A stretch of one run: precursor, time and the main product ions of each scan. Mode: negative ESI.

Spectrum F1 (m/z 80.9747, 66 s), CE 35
strong (>30%): 52.0429 56.3753 68.4382 72.9676

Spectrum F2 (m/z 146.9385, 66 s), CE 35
strong (>30%): 61.9881

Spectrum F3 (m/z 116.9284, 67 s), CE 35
strong (>30%): 99.9255 116.9282
weak (<5%): 73.0290 96.9179

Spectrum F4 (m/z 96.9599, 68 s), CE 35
strong (>30%): 78.9587 96.9598
medium (5-30%): 79.9571

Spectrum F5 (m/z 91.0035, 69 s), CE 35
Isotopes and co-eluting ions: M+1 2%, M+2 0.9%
strong (>30%): 50.3047 61.6316 62.2999 73.8691 84.3230

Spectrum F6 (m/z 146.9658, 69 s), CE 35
strong (>30%): 61.9881

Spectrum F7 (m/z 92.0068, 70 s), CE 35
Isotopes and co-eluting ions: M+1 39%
strong (>30%): 52.9077 58.8628 64.1641 73.6624 73.6799

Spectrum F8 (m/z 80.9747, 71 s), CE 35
strong (>30%): 53.2550 61.0048 62.9380 63.7615 65.5615 66.3137 68.0039 69.1452 72.6605

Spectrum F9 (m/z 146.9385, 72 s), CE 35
strong (>30%): 61.9881
weak (<5%): 111.0197

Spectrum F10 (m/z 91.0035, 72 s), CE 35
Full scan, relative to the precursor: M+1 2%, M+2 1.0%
strong (>30%): 68.0542 74.6967 87.7283

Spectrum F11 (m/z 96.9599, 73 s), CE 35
strong (>30%): 78.9587 79.9571 96.9598

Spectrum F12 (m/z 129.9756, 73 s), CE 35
strong (>30%): 61.9881
weak (<5%): 55.6686 57.8700 67.8303 69.3585 75.1780 96.7294 98.6712

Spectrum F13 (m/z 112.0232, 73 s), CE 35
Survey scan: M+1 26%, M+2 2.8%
strong (>30%): 54.8992 112.0228
medium (5-30%): 50.0103 71.0063

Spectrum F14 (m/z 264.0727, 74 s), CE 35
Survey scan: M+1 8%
strong (>30%): 74.0241 111.0193 128.0348 149.9773 149.9913 150.0052 150.0418 264.0722
medium (5-30%): 224.0057

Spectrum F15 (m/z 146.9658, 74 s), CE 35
strong (>30%): 61.9881
weak (<5%): 89.0239 111.0195

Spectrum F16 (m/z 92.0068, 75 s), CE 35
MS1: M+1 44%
strong (>30%): 51.2831 69.2469 70.3313 77.3494 78.4741 79.5194

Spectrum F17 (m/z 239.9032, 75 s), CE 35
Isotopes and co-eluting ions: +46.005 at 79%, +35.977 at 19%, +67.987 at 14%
strong (>30%): 66.0267 89.0238 116.0108 124.0441 133.0146 150.0415 188.9377

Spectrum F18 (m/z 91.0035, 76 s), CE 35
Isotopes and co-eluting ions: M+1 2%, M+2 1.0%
strong (>30%): 55.2864 57.8233 58.9967 69.8090 85.8072

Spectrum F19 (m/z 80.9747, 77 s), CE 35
strong (>30%): 57.2327 60.1872 60.7354 61.4199 66.0384 72.1257 77.7296

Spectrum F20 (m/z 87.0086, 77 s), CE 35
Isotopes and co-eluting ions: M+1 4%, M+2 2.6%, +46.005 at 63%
strong (>30%): 51.0944 87.0083

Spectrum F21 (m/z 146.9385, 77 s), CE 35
strong (>30%): 61.9881

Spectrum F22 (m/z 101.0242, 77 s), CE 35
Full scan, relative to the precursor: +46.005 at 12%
strong (>30%): 55.7273 58.8741 69.8354 70.3201

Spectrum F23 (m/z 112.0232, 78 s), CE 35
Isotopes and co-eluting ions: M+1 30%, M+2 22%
strong (>30%): 52.7446 65.5041 74.5252 77.0760 81.7521 83.8662

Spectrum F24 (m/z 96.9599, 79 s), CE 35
strong (>30%): 78.9588 79.9571 96.9598
weak (<5%): 52.2289 70.2572

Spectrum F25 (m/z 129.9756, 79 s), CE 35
strong (>30%): 61.9881
weak (<5%): 50.6962 51.0217 55.2209 57.4432 73.6360 90.3233

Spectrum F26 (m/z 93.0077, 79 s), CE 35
strong (>30%): 52.8250 78.8583 80.2645 80.5000

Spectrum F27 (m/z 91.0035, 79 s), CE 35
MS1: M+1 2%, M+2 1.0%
strong (>30%): 52.9522 53.3343 87.3284 88.8453

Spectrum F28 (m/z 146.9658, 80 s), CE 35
strong (>30%): 61.9881

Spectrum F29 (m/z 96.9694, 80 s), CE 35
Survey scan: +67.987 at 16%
strong (>30%): 78.9588 79.9571

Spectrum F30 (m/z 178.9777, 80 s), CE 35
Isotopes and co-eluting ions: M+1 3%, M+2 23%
strong (>30%): 90.9978 134.9876
medium (5-30%): 105.0390 178.9772

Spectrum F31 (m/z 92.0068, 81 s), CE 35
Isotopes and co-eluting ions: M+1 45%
strong (>30%): 59.3105 79.0029 83.8016 86.0849

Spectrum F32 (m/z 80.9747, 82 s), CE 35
strong (>30%): 52.1735 56.3414 58.7734 61.3420 66.7897 70.9553 73.7334 75.0114

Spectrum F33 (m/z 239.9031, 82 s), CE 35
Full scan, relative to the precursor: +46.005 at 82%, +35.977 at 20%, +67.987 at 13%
strong (>30%): 55.9239 117.9649 225.1540 235.1665

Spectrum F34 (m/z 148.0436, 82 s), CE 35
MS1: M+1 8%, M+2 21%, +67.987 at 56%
strong (>30%): 56.9010 62.9923 86.0495 96.9878

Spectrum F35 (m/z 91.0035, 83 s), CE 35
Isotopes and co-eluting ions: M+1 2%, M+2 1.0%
strong (>30%): 52.9906 53.6964 68.2855 84.4510

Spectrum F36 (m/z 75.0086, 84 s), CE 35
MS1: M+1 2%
strong (>30%): 75.0085
medium (5-30%): 51.3399 57.5970 61.5278 62.1190 67.3356 69.0619 72.7940

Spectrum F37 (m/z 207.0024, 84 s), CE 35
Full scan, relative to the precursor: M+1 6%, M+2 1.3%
strong (>30%): 61.9881
medium (5-30%): 75.0028 101.9405 118.9927 122.0242 127.8695 162.9826
weak (<5%): 73.9455 87.9249 117.9354 125.8728

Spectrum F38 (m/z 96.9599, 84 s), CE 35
strong (>30%): 78.9587 79.9570 96.9598
weak (<5%): 51.3549 55.7446 62.5513 77.3346

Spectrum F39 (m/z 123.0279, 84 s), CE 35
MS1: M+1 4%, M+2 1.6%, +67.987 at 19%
strong (>30%): 82.9145 94.0835 123.0274

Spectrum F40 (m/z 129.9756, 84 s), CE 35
strong (>30%): 61.9881
weak (<5%): 69.0361 95.1244 117.9078

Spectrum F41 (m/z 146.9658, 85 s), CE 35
strong (>30%): 61.9881
weak (<5%): 85.0292 129.0191

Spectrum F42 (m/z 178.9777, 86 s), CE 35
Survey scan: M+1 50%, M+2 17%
strong (>30%): 90.9978 134.9875
medium (5-30%): 56.0014 56.0211 131.8991

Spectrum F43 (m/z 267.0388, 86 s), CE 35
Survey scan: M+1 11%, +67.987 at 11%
strong (>30%): 122.0244 221.8422
medium (5-30%): 73.0290 89.9916 143.8646 177.9593 179.9754
weak (<5%): 52.0080 59.0135 64.0689 78.0345 196.8131 207.7735 217.9541

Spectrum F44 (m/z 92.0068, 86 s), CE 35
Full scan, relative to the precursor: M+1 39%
strong (>30%): 57.0219 58.9862 59.4141 60.4567 62.2077 62.3551 85.6721

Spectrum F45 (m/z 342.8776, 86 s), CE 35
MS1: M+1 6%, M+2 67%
strong (>30%): 219.8453
weak (<5%): 61.9880 184.8764 201.8349 220.8454

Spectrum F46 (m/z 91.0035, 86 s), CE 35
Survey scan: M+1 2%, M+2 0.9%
strong (>30%): 50.4925 54.6253 56.5286 57.7917 71.0403 79.6223 89.0561

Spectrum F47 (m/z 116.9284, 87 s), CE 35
strong (>30%): 99.9255 116.9282
medium (5-30%): 73.0290

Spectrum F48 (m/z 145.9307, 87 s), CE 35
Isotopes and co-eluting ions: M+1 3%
strong (>30%): 61.9880 74.9535 100.9333 102.0555 142.8238

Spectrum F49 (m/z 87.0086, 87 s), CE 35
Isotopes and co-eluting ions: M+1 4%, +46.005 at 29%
strong (>30%): 73.5874 83.0117 87.0084

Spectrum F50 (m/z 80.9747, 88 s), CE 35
strong (>30%): 55.6942 56.3507 56.7634 64.0946 66.4913 67.8338 68.8245 75.3462

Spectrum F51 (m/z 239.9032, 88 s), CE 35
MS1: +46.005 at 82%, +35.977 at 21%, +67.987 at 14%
strong (>30%): 51.1780 54.0071 57.8104 61.3716 61.3944 72.4889 74.9132 93.3675 97.4280 105.6826 110.1724 111.7054 113.9902

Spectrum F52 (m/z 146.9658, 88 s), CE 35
strong (>30%): 61.9881
weak (<5%): 129.0190

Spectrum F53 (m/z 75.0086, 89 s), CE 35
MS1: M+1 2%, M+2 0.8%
strong (>30%): 75.0085
medium (5-30%): 52.2100 71.1107

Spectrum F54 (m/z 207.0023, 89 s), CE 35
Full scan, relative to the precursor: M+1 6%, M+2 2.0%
strong (>30%): 61.9881 118.9927 162.9827
medium (5-30%): 73.9456 75.0029 97.9347 101.9406 117.9354 122.0241 125.8727 127.8699 145.9304 162.8387
weak (<5%): 54.0113 120.0334

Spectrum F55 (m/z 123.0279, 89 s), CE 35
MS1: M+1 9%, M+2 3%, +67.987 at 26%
strong (>30%): 55.5154 59.5909 65.3810 65.8940 68.1854 73.3655 78.7216 93.1935 115.6141

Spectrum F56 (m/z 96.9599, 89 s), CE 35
strong (>30%): 78.9588 79.9570 96.9598
weak (<5%): 51.0147

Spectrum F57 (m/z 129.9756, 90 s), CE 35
strong (>30%): 61.9881
weak (<5%): 66.0591 120.0354 126.9767

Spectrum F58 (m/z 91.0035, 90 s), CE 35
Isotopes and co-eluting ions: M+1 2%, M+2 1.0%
strong (>30%): 50.8444 54.3400 58.9685 60.6187 66.3656 66.8820 69.1332 71.4356

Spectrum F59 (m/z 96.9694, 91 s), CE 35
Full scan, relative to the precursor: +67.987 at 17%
strong (>30%): 78.9587 79.9570
weak (<5%): 54.7228 56.3360

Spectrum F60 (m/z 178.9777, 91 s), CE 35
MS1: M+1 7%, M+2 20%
strong (>30%): 90.9978 134.9876
medium (5-30%): 122.0107 166.9295

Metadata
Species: Vibrio cholerae
Acquired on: Thermo Fusion Orbitrap
This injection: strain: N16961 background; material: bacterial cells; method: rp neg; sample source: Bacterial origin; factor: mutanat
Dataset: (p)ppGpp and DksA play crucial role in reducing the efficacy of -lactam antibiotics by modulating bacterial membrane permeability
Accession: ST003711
